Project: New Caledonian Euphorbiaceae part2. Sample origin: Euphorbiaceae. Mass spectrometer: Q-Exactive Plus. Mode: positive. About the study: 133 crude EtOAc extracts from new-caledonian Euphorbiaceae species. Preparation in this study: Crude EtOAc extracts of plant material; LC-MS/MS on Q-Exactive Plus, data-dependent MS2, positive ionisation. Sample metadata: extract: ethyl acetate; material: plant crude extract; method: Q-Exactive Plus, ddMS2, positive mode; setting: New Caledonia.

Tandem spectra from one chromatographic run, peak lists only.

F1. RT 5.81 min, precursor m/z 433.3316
95.0860 44
109.1014 32
119.0858 26
121.1014 29
125.0962 33
133.1012 37
135.1169 30
147.1167 34
189.1635 31
191.1794 100

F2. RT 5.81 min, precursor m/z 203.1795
81.0704 22
95.0860 48
105.0702 61
107.0858 23
109.1014 40
119.0858 42
133.1013 78
147.1168 100
161.1324 36
203.1794 95

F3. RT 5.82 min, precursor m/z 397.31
95.0859 75
107.0858 48
109.1015 52
119.0858 41
121.1013 55
125.0963 100
133.1013 79
135.1168 48
147.1168 58
161.1324 41

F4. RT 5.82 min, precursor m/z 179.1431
67.0549 79
79.0548 63
81.0704 100
83.0497 39
91.0547 45
93.0703 50
95.0860 91
97.0652 41
119.0858 44
179.1430 78

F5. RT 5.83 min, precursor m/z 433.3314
95.0860 59
109.1015 40
119.0859 30
121.1016 37
125.0961 32
133.1013 35
135.1170 34
147.1169 42
189.1638 37
191.1796 100

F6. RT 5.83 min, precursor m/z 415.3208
95.0860 100
107.0859 56
109.1016 82
121.1014 73
125.0963 65
133.1013 89
135.1170 56
147.1169 71
167.1066 46
191.1796 67

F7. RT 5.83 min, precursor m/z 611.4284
81.0702 2
95.0864 3
121.1017 2
317.2092 97
318.2126 3
335.2067 100
336.2100 14
353.2176 14
517.2832 3
545.2790 4

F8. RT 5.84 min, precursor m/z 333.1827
56.9653 100
67.0547 54
69.0704 46
81.0700 70
199.0278 51
229.0740 54
237.0795 62
264.7808 47
275.1087 64
315.1618 76

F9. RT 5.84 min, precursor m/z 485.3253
64.0777 11
95.0859 13
173.1328 13
175.1483 11
381.2426 14
421.3119 11
449.3036 10
467.3156 100
468.3184 20
485.3247 15

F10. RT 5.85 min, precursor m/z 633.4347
63.9999 1
64.0038 1
339.1926 1
521.3815 18
522.3857 2
633.4340 100

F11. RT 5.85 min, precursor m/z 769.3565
317.2086 42
318.2420 22
421.1288 12
425.0957 5
443.1099 82
444.1118 4
457.1247 5
461.1197 14
475.1364 100
476.1389 6

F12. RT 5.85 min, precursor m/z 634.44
521.3812 27
522.3846 13
523.3922 1
605.4392 1
634.4367 100

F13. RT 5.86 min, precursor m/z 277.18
67.0549 30
71.0861 22
79.0548 48
81.0704 45
93.0703 100
95.0859 38
107.0858 61
121.1013 45
135.1169 58
235.1691 47

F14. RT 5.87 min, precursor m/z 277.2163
67.0549 30
79.0547 49
81.0704 47
93.0703 100
95.0859 29
107.0858 57
121.1013 33
135.1169 38
149.1325 22
235.1690 24

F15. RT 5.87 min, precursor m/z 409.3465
95.0860 80
107.0859 100
109.1015 52
121.1014 48
149.1326 32
175.1481 35
177.1638 80
187.1482 29
203.1795 35
205.1587 83

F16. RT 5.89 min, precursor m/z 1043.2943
441.0938 6
465.1167 4
469.0892 29
479.1336 9
486.0939 4
501.1158 53
502.1196 5
515.1317 12
533.1420 100
534.1457 11

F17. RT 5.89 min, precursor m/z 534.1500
256.0701 29
465.1194 35
469.0899 50
470.0925 25
479.1349 41
480.1374 24
501.1161 100
502.1193 56
515.1291 35
534.1444 36

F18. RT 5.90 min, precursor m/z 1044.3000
256.0717 4
441.0950 5
469.0895 29
470.0921 11
479.1342 10
501.1160 54
502.1195 22
515.1307 12
533.1421 100
534.1457 42

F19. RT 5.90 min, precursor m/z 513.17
235.0921 4
414.1271 11
424.1089 5
470.1531 25
471.1562 9
480.1371 37
481.1395 13
497.1445 6
498.1481 100
499.1507 37

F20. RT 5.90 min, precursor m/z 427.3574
81.0706 46
95.0860 100
107.0861 64
109.1016 72
121.1016 70
135.1171 51
161.1326 45
175.1484 49
177.1640 41
203.1799 46

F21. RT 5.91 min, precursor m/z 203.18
81.0705 34
84.9602 39
95.0860 53
105.0703 45
109.1015 41
119.0858 39
133.1013 68
147.1169 93
161.1324 31
203.1795 100

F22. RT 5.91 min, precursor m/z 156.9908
74.9382 32
78.9976 3
92.9486 10
97.0081 6
106.9923 17
115.9644 100
116.9730 2
125.0028 19
133.9748 17
156.9907 2

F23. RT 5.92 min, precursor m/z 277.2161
67.0549 90
69.0705 71
79.0548 64
81.0340 79
81.0704 90
93.0703 100
95.0496 73
95.0860 47
107.0859 65
277.2159 53

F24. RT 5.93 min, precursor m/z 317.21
63.8878 36
63.8916 81
79.0835 7
141.8183 6
165.1834 6
216.1529 8
236.1488 6
269.9193 6
317.2077 100

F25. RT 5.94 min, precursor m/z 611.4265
93.0704 3
95.0860 2
131.0858 2
317.2090 67
318.2092 2
335.2067 100
336.2091 15
353.2175 25
354.2155 2
517.2802 2

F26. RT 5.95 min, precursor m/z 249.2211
55.0549 45
67.0549 72
69.0705 85
81.0340 100
81.0704 85
95.0495 92
95.0860 45
133.1012 48
151.1117 70
249.2214 44

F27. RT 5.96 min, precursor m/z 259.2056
93.0704 34
95.0860 32
105.0703 47
119.0858 34
147.1169 33
157.1013 30
161.1326 44
171.1169 33
241.1951 39
259.2057 100

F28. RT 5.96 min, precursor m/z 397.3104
81.0705 33
95.0860 53
109.1015 33
121.1014 38
133.1012 30
135.1169 30
137.1325 27
147.1169 100
161.1324 81
203.1794 29

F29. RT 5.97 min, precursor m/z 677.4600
147.0441 1
347.0952 3
515.3195 42
516.3242 5
565.4079 12
566.4103 1
677.4586 100

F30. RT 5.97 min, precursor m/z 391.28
57.0706 11
71.0862 14
131.0493 13
149.0234 100
157.0159 5
167.0354 6
174.9902 8
181.0515 7
189.0059 12
199.0264 10

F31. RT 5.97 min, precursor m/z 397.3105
81.0704 24
95.0859 43
109.1015 29
119.0857 22
121.1014 33
133.1013 24
135.1169 28
137.1325 23
147.1169 78
161.1325 100

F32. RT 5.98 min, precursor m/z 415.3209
95.0861 54
107.0858 47
109.1016 42
121.1017 49
135.1166 51
147.1167 87
161.1323 100
163.1479 41
189.1636 43
191.1797 42

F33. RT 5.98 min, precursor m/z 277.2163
67.0549 82
69.0705 52
79.0549 65
81.0340 57
81.0705 99
93.0704 100
95.0497 45
95.0860 53
107.0859 63
277.2168 45

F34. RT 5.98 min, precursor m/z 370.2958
81.0705 34
84.0449 59
86.0606 35
88.0762 56
98.0605 100
116.0709 69
135.1170 30
304.2637 35
322.2743 36
352.2843 66

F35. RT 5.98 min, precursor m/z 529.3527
95.0861 52
149.1320 25
175.1480 35
187.1483 34
189.1641 35
289.1794 62
405.3156 27
439.3211 66
451.3205 100
469.3325 36

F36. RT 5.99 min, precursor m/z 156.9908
74.9381 31
78.9976 3
92.9485 10
97.0079 5
106.9922 14
115.9643 100
116.9728 2
125.0026 17
133.9746 16
156.9907 2

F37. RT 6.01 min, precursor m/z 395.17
57.0705 4
81.0703 3
95.0859 3
98.0968 100
99.1001 2
182.1538 19
311.1170 56
312.1209 3
322.3099 2
395.1738 3

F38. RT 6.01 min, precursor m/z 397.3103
81.0703 27
95.0859 39
109.1014 28
119.0857 27
121.1013 32
133.1013 29
135.1168 29
147.1168 71
161.1324 100
191.1792 24

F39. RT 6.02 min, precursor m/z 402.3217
95.0860 8
98.0604 43
128.0706 11
283.2628 100
284.2666 11
306.2794 7
336.2892 17
354.3005 11
366.2987 9
384.3104 20

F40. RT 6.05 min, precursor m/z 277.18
67.0549 39
69.0705 38
79.0548 52
81.0705 56
93.0704 100
95.0860 32
107.0859 58
121.1014 30
135.1169 26
137.0598 62

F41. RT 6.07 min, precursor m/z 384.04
285.0755 8
343.0096 9
345.9983 9
360.0244 5
361.0217 84
362.0246 6
373.9927 3
375.0010 27
379.0323 100
380.0357 8

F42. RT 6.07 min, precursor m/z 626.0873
64.0633 2
64.0670 2
183.0652 3
358.0223 1
359.0212 2
583.0688 14
584.0740 2
611.0658 1
626.0870 100

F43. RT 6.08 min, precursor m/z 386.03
285.0750 8
345.0056 10
347.9933 9
362.0246 23
363.0171 80
376.0029 9
376.9962 28
380.0350 29
381.0276 100
382.0306 8

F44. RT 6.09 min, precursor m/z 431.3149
81.0700 21
95.0858 22
107.0855 21
109.1011 23
123.1167 100
133.1009 18
135.1165 17
147.1169 31
161.1320 19
413.3056 20

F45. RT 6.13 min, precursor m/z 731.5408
64.8879 2
280.2007 2
379.2693 4
389.2526 5
446.3350 9
492.3413 2
506.3678 18
507.3721 2
672.5019 11
731.5405 100

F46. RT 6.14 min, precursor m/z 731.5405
64.0283 8
379.2660 5
389.2515 6
446.3352 14
447.3404 5
506.3685 23
507.3711 9
672.5051 11
673.5053 8
731.5401 100

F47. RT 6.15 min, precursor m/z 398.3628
60.0451 100
67.0548 7
69.0704 8
81.0704 11
83.0861 7
95.0859 13
109.1013 7
144.1383 33
280.2632 17
309.2798 7

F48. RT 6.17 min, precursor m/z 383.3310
81.0704 65
95.0859 100
107.0858 67
109.1015 67
119.0857 63
121.1014 68
135.1169 52
149.1325 56
161.1325 59
191.1794 69

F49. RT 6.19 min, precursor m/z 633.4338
64.4469 2
521.3807 11
522.3851 1
633.4334 100

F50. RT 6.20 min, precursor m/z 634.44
163.0392 1
521.3817 18
522.3854 8
523.3920 2
634.4370 100

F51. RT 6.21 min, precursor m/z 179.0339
123.0444 1
151.0391 1
155.9747 1
177.0182 30
179.0338 100

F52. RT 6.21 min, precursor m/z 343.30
81.0703 62
95.0859 100
107.0857 43
109.1015 62
121.1014 39
123.1169 45
135.1167 30
137.1325 46
240.2317 50
325.2886 32

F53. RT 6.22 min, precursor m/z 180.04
81.0338 2
95.0495 2
109.0286 2
116.9721 5
123.0442 3
151.0389 3
177.0182 100
178.0216 19
180.0370 78

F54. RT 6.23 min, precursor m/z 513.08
224.9691 64
242.9798 80
247.9851 80
265.9958 100
293.9902 10
315.0165 10
333.0275 10
343.0111 15
361.0217 10
399.0009 64

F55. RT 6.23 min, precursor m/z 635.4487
163.0391 1
522.3846 1
523.3968 12
524.4006 1
635.4489 100

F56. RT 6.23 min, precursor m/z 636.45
95.0860 1
523.3965 19
524.4005 10
525.4019 1
617.4374 1
636.4527 100

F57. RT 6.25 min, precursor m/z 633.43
64.0379 2
64.0415 1
363.1781 2
521.3812 11
522.3845 1
633.4337 100

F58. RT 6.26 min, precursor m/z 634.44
64.0308 3
363.1783 1
521.3811 24
522.3846 11
523.3964 4
634.4368 100

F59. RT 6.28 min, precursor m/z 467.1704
233.0806 2
234.0887 8
419.1122 1
420.1196 2
421.1281 55
422.1313 8
434.1350 1
435.1439 6
449.1597 2
467.1701 100

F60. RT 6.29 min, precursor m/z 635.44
63.9665 2
63.9703 3
163.0388 4
269.1772 1
521.3802 4
522.3844 23
523.3915 10
616.4274 1
635.4434 100

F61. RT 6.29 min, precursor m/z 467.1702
233.0806 3
234.0883 9
235.0924 2
420.1187 3
421.1277 64
422.1310 27
423.1342 3
435.1432 6
436.1475 3
467.1697 100

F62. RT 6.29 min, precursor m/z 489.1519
256.0702 37
420.1206 23
435.1440 70
436.1470 8
439.1143 8
442.1013 14
457.1257 100
458.1295 18
471.1399 8
489.1517 38

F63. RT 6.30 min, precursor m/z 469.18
234.0875 10
235.0920 8
421.1268 14
422.1312 100
423.1340 31
424.1378 3
436.1469 11
437.1499 4
450.1630 4
469.1760 67

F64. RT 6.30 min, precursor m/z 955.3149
256.0705 9
435.1434 22
439.1148 6
442.1024 4
457.1255 91
458.1282 11
471.1415 6
475.1361 10
489.1517 100
490.1551 13

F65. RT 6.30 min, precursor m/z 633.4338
64.0337 2
64.0375 2
521.3810 13
522.3844 1
633.4331 100

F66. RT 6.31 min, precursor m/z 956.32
256.0705 12
435.1436 25
436.1457 8
439.1153 6
457.1255 100
458.1290 41
471.1405 5
475.1358 9
489.1517 97
490.1550 43

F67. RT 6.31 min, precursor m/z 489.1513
256.0701 43
257.0739 14
420.1194 33
421.1241 15
435.1435 75
436.1462 40
442.1011 22
457.1255 100
458.1289 60
489.1518 36

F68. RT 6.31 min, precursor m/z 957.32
256.0703 15
435.1436 22
436.1469 24
457.1255 90
458.1288 95
459.1313 23
476.1396 10
489.1516 88
490.1550 100
491.1576 28

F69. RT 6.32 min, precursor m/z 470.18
234.0874 6
235.0912 7
236.0937 5
421.1246 7
422.1300 18
423.1337 100
424.1365 20
437.1494 11
451.1645 4
470.1783 47

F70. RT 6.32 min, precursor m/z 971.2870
90.0527 5
243.7583 7
490.0571 14
505.1179 100
506.0851 14
660.3318 10
821.5346 8
925.2051 8

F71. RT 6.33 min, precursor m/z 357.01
268.9958 1
312.9963 1
313.9920 4
320.0445 1
322.0410 1
324.9831 1
340.9933 1
341.9868 10
342.9903 1
357.0104 100

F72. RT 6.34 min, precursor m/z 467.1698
233.0805 3
234.0879 7
420.1206 2
421.1270 62
422.1293 8
435.1422 7
449.1603 2
467.1691 100

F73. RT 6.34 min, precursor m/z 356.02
302.0338 3
310.9860 2
311.9944 15
312.9982 5
313.9912 7
320.0443 8
339.9889 30
340.9928 10
341.9857 18
356.0159 100

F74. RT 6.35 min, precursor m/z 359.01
270.9926 1
314.9952 2
315.9883 5
322.0408 2
323.0450 1
342.9899 5
343.9841 10
359.0074 100

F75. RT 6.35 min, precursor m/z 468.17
63.9263 8
233.0802 5
234.0884 15
420.1195 4
421.1281 100
422.1314 40
423.1323 4
435.1439 11
436.1474 5
468.1736 74

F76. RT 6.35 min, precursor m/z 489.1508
256.0707 33
420.1194 19
435.1443 75
436.1449 7
439.1140 7
442.0997 10
457.1257 100
458.1280 9
471.1393 8
489.1498 37

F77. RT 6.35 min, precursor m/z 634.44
521.3813 26
522.3851 12
634.4370 100

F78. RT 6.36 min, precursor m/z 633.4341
521.3807 14
522.3860 2
633.4335 100

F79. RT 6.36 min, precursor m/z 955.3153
256.0702 10
435.1436 26
439.1147 5
442.1016 2
457.1257 98
458.1298 12
471.1411 6
475.1359 9
489.1523 100
490.1509 12

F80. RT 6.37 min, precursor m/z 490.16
256.0702 49
420.1200 26
421.1242 14
435.1437 69
436.1479 37
439.1149 15
442.0997 18
457.1259 100
458.1303 68
490.1527 18

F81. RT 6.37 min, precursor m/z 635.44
269.1769 3
325.2034 2
521.3811 7
522.3848 35
523.3882 10
635.4407 100

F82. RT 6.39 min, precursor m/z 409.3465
81.0704 54
95.0860 100
107.0859 56
109.1015 60
121.1014 69
133.1013 44
135.1169 46
149.1326 46
187.1481 50
189.1638 72

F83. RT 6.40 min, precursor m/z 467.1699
233.0809 2
234.0887 7
418.1450 1
420.1209 3
421.1283 54
422.1320 8
435.1441 5
436.1461 1
449.1600 2
467.1703 100

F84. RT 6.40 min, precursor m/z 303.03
167.0003 15
176.9842 3
185.0109 2
193.9873 2
194.9953 100
195.9980 3
213.0063 4
218.0112 14
262.0501 2
271.0541 3

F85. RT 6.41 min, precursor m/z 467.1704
233.0805 3
234.0881 10
235.0925 2
420.1193 3
421.1277 67
422.1310 26
423.1354 2
435.1429 8
436.1467 3
467.1696 100

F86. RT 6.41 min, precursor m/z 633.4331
89.0601 1
147.0444 1
521.3810 12
522.3847 2
615.4241 1
633.4330 100

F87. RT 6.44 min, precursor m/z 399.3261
81.0704 67
95.0860 98
109.1015 40
121.1015 15
123.1170 45
135.1170 16
137.1326 100
161.1325 13
173.1327 17
203.1796 15

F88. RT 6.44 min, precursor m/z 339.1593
91.0547 15
105.0703 100
106.0736 4
203.0704 4
229.0856 4
251.0702 4
289.1230 5
291.1016 3
307.1328 33
308.1349 3

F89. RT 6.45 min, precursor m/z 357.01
302.0341 1
304.0320 1
313.9925 4
320.0435 3
321.0447 1
322.0421 4
340.9932 3
341.9873 14
342.9920 1
357.0106 100

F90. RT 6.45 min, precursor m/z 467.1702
173.1318 1
217.1576 2
233.0808 2
234.0888 7
420.1203 2
421.1280 56
422.1319 8
435.1441 6
449.1585 2
467.1700 100

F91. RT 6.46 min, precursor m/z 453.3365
95.0860 61
107.0858 44
109.1015 41
121.1013 50
145.1011 46
157.1012 40
159.1169 44
187.1481 100
189.1638 44
201.1639 60

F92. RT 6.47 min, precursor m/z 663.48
65.2139 1
551.4183 1
663.4786 100

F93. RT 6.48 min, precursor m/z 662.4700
89.0602 2
549.4121 3
550.4166 2
617.4764 1
662.4677 100

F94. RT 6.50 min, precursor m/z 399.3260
81.0704 65
95.0859 100
107.0857 17
109.1015 45
121.1013 21
123.1169 41
135.1168 22
137.1326 86
175.1482 20
296.2953 23

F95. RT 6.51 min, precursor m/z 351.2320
69.0705 16
81.0704 42
95.0859 17
105.0702 7
117.0702 7
123.0442 12
135.0441 45
149.0599 7
227.1066 100
228.1098 6

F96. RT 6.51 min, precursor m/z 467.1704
100.1124 2
187.1483 4
233.0813 2
234.0887 7
420.1195 2
421.1280 55
422.1319 8
435.1449 6
449.1607 2
467.1700 100

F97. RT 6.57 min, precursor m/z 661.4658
549.4138 17
550.4166 2
661.4661 100

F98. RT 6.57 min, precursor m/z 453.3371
107.0861 8
121.1017 6
163.0758 7
163.1120 24
163.1484 25
177.1641 8
187.1484 10
205.1590 57
233.1539 100
234.1571 9

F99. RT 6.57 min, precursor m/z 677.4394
60.9602 3
88.9714 3
394.8503 3
405.1025 3
430.7243 3
580.4036 3
617.4348 11
677.4417 100

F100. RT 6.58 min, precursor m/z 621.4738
81.0704 88
93.0703 60
95.0860 100
107.0859 51
109.1015 54
119.0857 52
121.1014 60
131.0856 52
145.1012 56
211.2057 49

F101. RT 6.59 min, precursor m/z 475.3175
81.0703 2
89.0601 1
95.0858 2
107.0863 1
109.1016 2
121.1014 1
135.1169 1
137.1328 2
189.1635 1
475.3177 100

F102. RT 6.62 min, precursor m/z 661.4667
64.2715 2
549.4135 16
550.4171 2
661.4661 100

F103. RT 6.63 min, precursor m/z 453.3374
95.0860 39
107.0860 26
109.1018 22
119.0859 22
121.1015 32
189.1644 30
217.1591 32
407.3315 40
435.3277 24
453.3369 100

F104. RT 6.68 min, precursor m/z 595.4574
81.0704 85
93.0703 68
95.0860 100
105.0702 53
107.0859 59
109.1016 63
121.1013 84
131.0855 58
145.1014 52
183.1745 64

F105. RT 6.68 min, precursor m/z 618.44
63.9610 1
63.9648 2
147.0441 1
505.3876 2
506.3885 1
573.4501 1
574.4506 1
589.4438 1
590.4430 1
618.4418 100

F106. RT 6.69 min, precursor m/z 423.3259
81.0704 55
95.0859 93
107.0858 63
109.1015 61
119.0857 100
121.1013 80
147.1168 52
149.1325 71
187.1481 52
189.1638 89

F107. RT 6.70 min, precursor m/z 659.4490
64.0390 2
89.0601 1
547.3964 15
548.3983 2
659.4485 100

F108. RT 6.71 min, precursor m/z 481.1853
233.0809 1
234.0882 3
247.0957 2
248.1038 4
434.1346 2
435.1431 51
436.1466 7
449.1592 5
463.1742 2
481.1850 100

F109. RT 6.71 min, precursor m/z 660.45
547.3962 28
548.3991 12
549.4095 3
660.4515 100

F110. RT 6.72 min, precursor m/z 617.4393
64.0322 4
505.3858 11
506.3937 1
617.4385 100

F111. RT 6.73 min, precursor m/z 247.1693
93.0704 16
95.0858 23
107.0858 28
119.0856 42
133.1012 58
145.1011 35
159.1168 46
173.1322 20
177.0908 45
201.1635 100

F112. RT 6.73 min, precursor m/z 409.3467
81.0702 63
95.0859 99
107.0857 79
109.1014 72
121.1011 61
147.1165 62
149.1325 95
163.1478 100
187.1479 66
409.3457 64

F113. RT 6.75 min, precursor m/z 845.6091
226.1801 14
446.3353 10
492.3409 25
493.3381 14
517.3728 13
557.4404 25
601.4302 81
602.4326 16
718.5090 100
719.5122 24

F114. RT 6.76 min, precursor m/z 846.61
226.1802 20
492.3406 35
493.3399 23
517.3725 18
557.4402 31
558.4430 18
601.4300 94
602.4331 52
718.5087 100
719.5119 80

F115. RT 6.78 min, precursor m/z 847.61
226.1802 14
492.3406 14
493.3429 24
558.4431 24
601.4307 28
602.4333 75
603.4359 24
718.5082 17
719.5120 100
720.5148 44

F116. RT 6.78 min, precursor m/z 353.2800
85.1017 6
86.0969 100
87.1003 2
100.1123 2
198.1853 13
226.1802 17

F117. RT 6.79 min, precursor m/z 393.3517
69.0705 39
81.0704 60
95.0859 85
109.1014 66
123.1170 53
137.1325 39
199.1481 36
241.1949 32
269.2261 67
393.3514 100

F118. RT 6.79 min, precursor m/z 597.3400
482.2131 24
496.2419 28
497.2380 47
498.2438 23
512.2749 45
513.2678 93
530.2852 45
531.2791 100
532.2938 31
533.2946 49
